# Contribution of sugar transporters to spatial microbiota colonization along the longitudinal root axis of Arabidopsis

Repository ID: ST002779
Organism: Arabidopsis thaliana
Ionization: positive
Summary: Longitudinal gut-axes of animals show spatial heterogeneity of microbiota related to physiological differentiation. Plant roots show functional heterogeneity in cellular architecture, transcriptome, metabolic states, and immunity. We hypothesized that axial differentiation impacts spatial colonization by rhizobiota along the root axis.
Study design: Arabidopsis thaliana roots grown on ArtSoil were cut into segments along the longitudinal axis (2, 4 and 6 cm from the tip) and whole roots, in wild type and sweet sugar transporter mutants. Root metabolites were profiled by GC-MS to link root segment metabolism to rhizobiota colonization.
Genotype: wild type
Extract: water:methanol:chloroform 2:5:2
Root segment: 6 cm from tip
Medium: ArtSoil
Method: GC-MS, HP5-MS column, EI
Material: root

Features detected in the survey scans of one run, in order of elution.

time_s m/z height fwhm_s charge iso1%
588 142.110 4.6e3 1 - -
589 242.075 2.6e3 1 - -
592 158.088 3.8e3 1 - -
592 130.077 3.3e3 2 - -
592 149.060 1.7e4 2 - -
592 157.110 8.1e3 2 - -
592 131.041 7.3e3 35 - -
592 129.075 4.4e3 2 - -
592 261.106 4.0e3 1 1 22
592 155.094 3.5e3 2 - -
592 103.060 2.7e3 2 - -
592 129.040 2.6e3 2 - -
592 443.159 1.2e4 1 1 46
592 339.050 3.7e3 2 1 30
592 323.020 2.9e3 1 - -
592 150.060 2.6e3 2 - -
592 170.117 2.6e3 1 - -
593 205.061 2.9e3 1 - -
593 248.997 2.7e3 2 - -
593 339.053 2.9e3 2 - -
595 201.174 2.6e3 2 - -
595 243.107 3.3e3 2 - -
601 229.092 3.2e3 1 - -
603 235.108 9.4e3 2 - -
603 136.042 4.1e3 2 - -
603 293.139 4.0e3 1 1 20
603 184.048 3.7e3 2 - -
603 110.027 2.5e3 2 - -
603 236.116 8.8e3 1 1 19
603 136.043 4.0e3 2 - -
603 166.111 3.0e3 1 - -
603 94.068 3.0e3 1 - -
603 234.101 2.6e3 2 - -
603 235.109 9.7e3 2 - -
603 130.072 3.0e3 11 - -
604 373.105 1.5e4 2 1 35
605 299.082 2.7e3 2 - -
605 61.013 3.8e3 3 - -
605 130.038 1.8e4 2 - -
605 116.093 1.4e4 2 - -
